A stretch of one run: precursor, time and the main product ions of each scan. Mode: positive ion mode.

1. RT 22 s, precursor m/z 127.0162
strong (>30%): 127.013 109.003
medium (5-30%): 94.988 112.997 78.994
weak (<5%): 64.979

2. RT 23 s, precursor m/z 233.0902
strong (>30%): 177.027 192.047 150.997
medium (5-30%): 173.061 141.077 57.076 175.036 120.966

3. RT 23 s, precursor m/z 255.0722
strong (>30%): 255.073 104.992
medium (5-30%): 186.994 172.978 173.078 199.010 195.071 124.938
weak (<5%): 90.984 181.084 173.019 90.975 237.153 195.098 62.981 87.045 170.979

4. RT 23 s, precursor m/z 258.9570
strong (>30%): 258.957
medium (5-30%): 64.977 216.117 214.969 177.049
weak (<5%): 179.083 177.011 241.114 241.155 199.005 128.065 180.972 147.063 199.058 187.056

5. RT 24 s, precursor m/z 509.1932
strong (>30%): 344.984 509.194 262.980
medium (5-30%): 426.988 104.992
weak (<5%): 437.160 480.167 436.176 479.182 365.130

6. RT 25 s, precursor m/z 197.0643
strong (>30%): 197.064
medium (5-30%): 138.027
weak (<5%): 179.076 141.090 155.088 138.128 123.082 179.122 124.048 179.065 154.123

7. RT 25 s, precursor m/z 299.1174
strong (>30%): 299.114 135.002
medium (5-30%): 167.052 239.084
weak (<5%): 217.079 187.000 258.957 155.053 130.940 227.084 210.058 138.027 281.129 211.058 184.079 124.050 104.994 217.047 217.005 217.105 196.081

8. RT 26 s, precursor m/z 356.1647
strong (>30%): 356.165
medium (5-30%): 296.131 224.098 167.053
weak (<5%): 212.099 239.085 155.053 284.134 267.104 227.086 210.058 138.027 241.124 274.167 195.073 339.132 196.082 296.176 184.081 181.091 124.046

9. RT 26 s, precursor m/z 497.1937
strong (>30%): 497.192
medium (5-30%): 339.154 415.240 467.181 395.158
weak (<5%): 296.131 353.134 323.111 468.186 441.210 336.987 311.119 437.165 365.126 253.126 468.159 250.945 239.085 224.102 175.032 167.051 149.017

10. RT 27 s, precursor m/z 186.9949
strong (>30%): 104.992
medium (5-30%): 186.994 155.119
weak (<5%): 85.044 105.031

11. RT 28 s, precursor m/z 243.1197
strong (>30%): 243.120
medium (5-30%): 201.079 141.052 81.033 139.058 183.115
weak (<5%): 134.069 184.977

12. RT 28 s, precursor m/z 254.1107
strong (>30%): 254.111
medium (5-30%): 194.118 219.143 87.042 237.178 236.203
weak (<5%): 224.096 152.064 237.118 237.164 133.098 119.070

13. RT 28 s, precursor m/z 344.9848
strong (>30%): 262.980 344.984
medium (5-30%): 328.079 104.992 285.162 128.953 266.917 181.018
weak (<5%): 263.006 155.029

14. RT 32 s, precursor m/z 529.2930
strong (>30%): 143.117 409.160
medium (5-30%): 446.986 142.111 141.112 512.472 143.081 469.279 416.213 444.843 428.172 408.781 385.127 341.117
weak (<5%): 88.111 224.106 485.925 115.085 137.058

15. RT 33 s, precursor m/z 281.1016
strong (>30%): 151.028 150.026 149.024
medium (5-30%): 135.081 119.050 221.153 207.091 281.101 107.088 127.037 206.090 147.062 121.027 177.052
weak (<5%): 69.036 57.042 263.093 98.974 123.037 192.172 91.054 100.979

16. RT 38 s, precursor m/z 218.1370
strong (>30%): 98.975 140.003 106.014
medium (5-30%): 158.013 88.005 158.995 116.986 159.034 57.071 54.990 71.953 56.962
weak (<5%): 97.992

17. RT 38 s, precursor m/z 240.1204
strong (>30%): 240.121
medium (5-30%): 127.087 117.056 180.979 164.074 223.118 85.039 149.023
weak (<5%): 149.069 141.089 138.966 56.059

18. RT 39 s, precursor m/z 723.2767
strong (>30%): 409.162 337.104
medium (5-30%): 723.280

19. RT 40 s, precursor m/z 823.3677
strong (>30%): 437.194 409.162
medium (5-30%): 823.371

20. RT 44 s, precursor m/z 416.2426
strong (>30%): 119.085 120.089
weak (<5%): 135.080 136.082 102.128 133.064

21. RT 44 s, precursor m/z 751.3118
strong (>30%): 437.193
medium (5-30%): 337.104 751.307

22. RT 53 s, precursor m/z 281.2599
strong (>30%): 281.258 151.027 150.026
medium (5-30%): 149.022 207.090 113.070
weak (<5%): 180.977 69.047 122.032 206.090 121.029 205.085 179.090 221.139 135.079 123.033 98.975 237.230 137.082 57.071 100.974

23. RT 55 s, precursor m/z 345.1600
strong (>30%): 164.077 165.080 262.980 163.074 328.082 105.034 345.158
medium (5-30%): 106.036 104.991 285.167 107.038 329.007 181.015 328.199 199.027 225.013 174.993 133.085 284.937
weak (<5%): 98.983 204.938 154.072

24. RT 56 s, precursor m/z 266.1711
strong (>30%): 266.170
medium (5-30%): 149.022 150.026 121.030
weak (<5%): 164.954 192.072 88.111 223.979 107.965 133.100 206.086

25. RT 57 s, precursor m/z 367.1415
strong (>30%): 367.142
medium (5-30%): 88.112 89.115
weak (<5%): 230.246 349.203 279.103 262.945 88.077 127.090

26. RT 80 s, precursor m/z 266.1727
strong (>30%): 266.172
medium (5-30%): 149.023 150.027
weak (<5%): 164.953 165.004 165.066 249.097 182.968 121.030 192.960 231.158 183.016 249.230 206.089 231.119 107.969 249.187 137.061 205.940 57.071 88.113 115.075

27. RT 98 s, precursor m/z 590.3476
strong (>30%): 590.349 88.112
weak (<5%): 573.397 573.412 555.383 503.254

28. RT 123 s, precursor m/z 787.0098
strong (>30%): 532.337
medium (5-30%): 473.263 787.014 533.340
weak (<5%): 104.108 474.268

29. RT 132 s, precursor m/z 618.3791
strong (>30%): 618.380
medium (5-30%): 88.112 533.342
weak (<5%): 474.267 616.400 473.265 451.224 455.344 531.272 532.340 453.222 502.882

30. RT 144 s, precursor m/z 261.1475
strong (>30%): 98.975 140.001 99.979
medium (5-30%): 159.032 141.003 160.036 140.964 201.061 160.000 158.995 200.967 200.058 219.093 178.968
weak (<5%): 201.101 57.072 201.023 178.046 116.985 220.098 217.109 200.022

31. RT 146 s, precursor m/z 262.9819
strong (>30%): 262.981 104.992
medium (5-30%): 161.067 101.008 82.999 143.051 204.939 143.017 143.061 203.073 180.978 203.113 221.086 202.969 128.952 119.017
weak (<5%): 139.036 198.990 101.951 99.981 111.003

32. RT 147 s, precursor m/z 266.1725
strong (>30%): 266.171 150.025
medium (5-30%): 149.022 249.184
weak (<5%): 165.004 182.967 192.964 164.953 206.085 183.013 104.999 223.973 65.040 145.102 191.070 121.029 88.116 249.160

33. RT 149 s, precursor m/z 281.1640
strong (>30%): 151.028 150.026 149.023
medium (5-30%): 281.166 207.091 206.091 121.028 123.032
weak (<5%): 122.033 98.976 159.001

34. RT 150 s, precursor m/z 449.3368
strong (>30%): 59.061 449.335
medium (5-30%): 59.090
weak (<5%): 335.254

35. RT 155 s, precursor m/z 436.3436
strong (>30%): 436.342 149.022 391.285
medium (5-30%): 167.030 279.162 261.148 376.251 419.234
weak (<5%): 376.853 363.171 257.961 195.064 419.389 418.332 375.937 251.047 113.131

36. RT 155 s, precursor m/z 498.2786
strong (>30%): 498.280 88.112
medium (5-30%): 372.969 463.107 390.986 385.019 480.816 457.336 372.990
weak (<5%): 344.950 100.111

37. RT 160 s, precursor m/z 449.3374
strong (>30%): 449.337 59.062
medium (5-30%): 329.010
weak (<5%): 431.355 431.314 344.998 391.366 388.949 275.022 377.268 88.114

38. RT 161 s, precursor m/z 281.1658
strong (>30%): 151.027 150.025 149.021
medium (5-30%): 207.090 281.164 123.032 121.025
weak (<5%): 206.090 122.030 160.992 57.069

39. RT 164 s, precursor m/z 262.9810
strong (>30%): 262.983 104.992
medium (5-30%): 143.054 101.010 203.114 161.063 143.016 82.998 203.074 180.980 101.948 220.893 177.142 132.146
weak (<5%): 161.988 100.971 119.019 142.976 219.097 204.938 203.029 170.087

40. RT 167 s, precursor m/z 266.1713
strong (>30%): 266.172 149.023 150.026
weak (<5%): 164.956 249.167 206.088 192.960 122.031 117.071 224.098 224.139 192.075 121.029 205.079 123.081 165.003 107.967 183.062 59.049 58.076 164.074

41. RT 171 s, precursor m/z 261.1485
strong (>30%): 98.975
medium (5-30%): 99.979 141.005 140.001 159.033 160.036 158.997 201.063 159.999 177.043 178.048 200.058 200.967 159.915 99.010 140.977
weak (<5%): 141.037 116.984 178.010 177.005 140.962 159.016

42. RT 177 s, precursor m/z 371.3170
strong (>30%): 355.070 266.999
medium (5-30%): 129.054 73.048 285.009 281.051 371.317 250.967 356.070 265.017 147.064 268.979
weak (<5%): 259.191 241.178 267.998 111.043 59.062 101.060 299.065 149.042

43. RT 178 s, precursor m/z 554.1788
strong (>30%): 371.102 355.070
medium (5-30%): 223.063 281.051 266.999 554.176 537.149 297.082 207.031
weak (<5%): 225.042 519.140 299.061 285.009 341.017 429.090 73.047 445.120

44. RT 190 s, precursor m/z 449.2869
strong (>30%): 367.282 389.263
medium (5-30%): 449.290 59.062 315.223 104.993
weak (<5%): 375.243 315.241 177.096

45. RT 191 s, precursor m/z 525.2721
strong (>30%): 465.251 525.273
medium (5-30%): 391.214 213.005 405.228
weak (<5%): 409.224 367.282

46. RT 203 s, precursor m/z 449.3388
strong (>30%): 59.062
medium (5-30%): 367.282
weak (<5%): 389.262

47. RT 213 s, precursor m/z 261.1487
strong (>30%): 98.975
medium (5-30%): 178.046 159.031 140.000 141.004 99.979 160.035 140.007 201.062 219.098
weak (<5%): 158.995 177.042 116.983 140.962 220.056 160.001 84.961

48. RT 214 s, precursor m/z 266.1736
strong (>30%): 266.172 150.026 149.023
medium (5-30%): 192.961
weak (<5%): 224.139 206.026 122.030 206.090 231.158 207.919 115.074 164.957 93.034

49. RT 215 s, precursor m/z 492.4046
strong (>30%): 102.127 475.299 363.171 419.233 492.405
medium (5-30%): 307.108 432.884 433.267 251.045
weak (<5%): 163.015 124.998 411.098 88.114 60.082 383.026 100.116 323.098 102.091 86.097

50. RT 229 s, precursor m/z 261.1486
strong (>30%): 98.975 159.032
medium (5-30%): 140.001 99.979 141.004 160.035 201.061 158.994 159.998 116.986 177.041 200.058
weak (<5%): 140.961 220.093

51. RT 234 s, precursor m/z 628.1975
strong (>30%): 371.101 355.070 628.195
medium (5-30%): 445.120 223.063 281.050 266.998 341.018 429.089 297.082 593.158
weak (<5%): 207.031 285.010 611.169 299.061 241.073 359.029 73.047 389.111 225.041

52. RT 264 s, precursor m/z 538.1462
strong (>30%): 223.062 281.050 207.031 299.061
medium (5-30%): 521.119 538.144 225.041 297.081 503.106
weak (<5%): 415.035 209.009

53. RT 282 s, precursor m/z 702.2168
strong (>30%): 702.214 355.069 371.101 445.120 429.088
medium (5-30%): 341.017 281.051 223.062 667.179 266.999 297.081 359.029
weak (<5%): 299.061 207.031 519.139 285.009 315.092 685.185 503.108 463.132 149.044 651.147

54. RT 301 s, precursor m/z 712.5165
strong (>30%): 712.516
medium (5-30%): 88.112
weak (<5%): 694.819 634.757 652.238 650.653 632.795 592.715 574.824 514.761 710.229 703.790 676.760 650.767 650.800 634.819 610.224 592.779 572.709

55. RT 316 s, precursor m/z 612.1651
strong (>30%): 281.050 355.070 297.082 612.164 299.061 223.063
medium (5-30%): 595.137 207.031 373.080 266.998 371.101 225.042
weak (<5%): 265.019

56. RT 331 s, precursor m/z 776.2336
strong (>30%): 776.235 371.102 355.070
medium (5-30%): 445.121 429.090 281.051 503.108 341.018 741.197 223.063 297.082 266.999 519.140
weak (<5%): 299.061 415.037 359.029 389.112 285.010 207.031 149.044 221.083 147.064

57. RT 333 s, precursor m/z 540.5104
strong (>30%): 540.514 59.062
medium (5-30%): 327.198 133.087 523.424 523.393
weak (<5%): 253.103 523.409 522.420 262.979 88.110

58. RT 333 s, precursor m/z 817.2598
strong (>30%): 817.258
medium (5-30%): 59.062
weak (<5%): 59.072 427.255 427.287 653.527

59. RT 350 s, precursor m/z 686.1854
strong (>30%): 686.187 355.070 371.101
medium (5-30%): 281.050 391.283 429.086 266.998 445.119 341.018 297.082 223.061 279.157 149.021 373.081
weak (<5%): 669.156 343.012 489.062 207.030 285.015 299.064 626.014 566.291

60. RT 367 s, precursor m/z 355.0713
strong (>30%): 355.070 266.998
medium (5-30%): 234.902 294.861 294.923 73.047 285.009 216.891 294.952 339.039 165.068 279.073
weak (<5%): 295.211 250.969 295.193 130.938 199.083 59.062 299.160 336.976 190.908 319.231

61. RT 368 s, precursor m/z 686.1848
strong (>30%): 686.183 355.070 371.101
medium (5-30%): 281.050 429.089 223.062 297.082 266.998 299.061 373.080 341.017
weak (<5%): 207.031 669.156 447.098 225.042 285.009

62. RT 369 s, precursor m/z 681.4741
strong (>30%): 681.474
medium (5-30%): 119.085
weak (<5%): 664.462 543.370 561.371 621.405 133.066 327.056 663.464 117.072 591.370 309.046

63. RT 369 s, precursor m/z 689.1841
strong (>30%): 689.181
medium (5-30%): 357.066 358.070 356.070 374.100 373.098 372.102 355.069 432.086 281.051 283.048 371.100 223.062
weak (<5%): 282.051 299.080 430.090 225.062 431.085 224.064 301.060 672.153 284.049

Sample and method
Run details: run type: standard; material: lipid standards
Data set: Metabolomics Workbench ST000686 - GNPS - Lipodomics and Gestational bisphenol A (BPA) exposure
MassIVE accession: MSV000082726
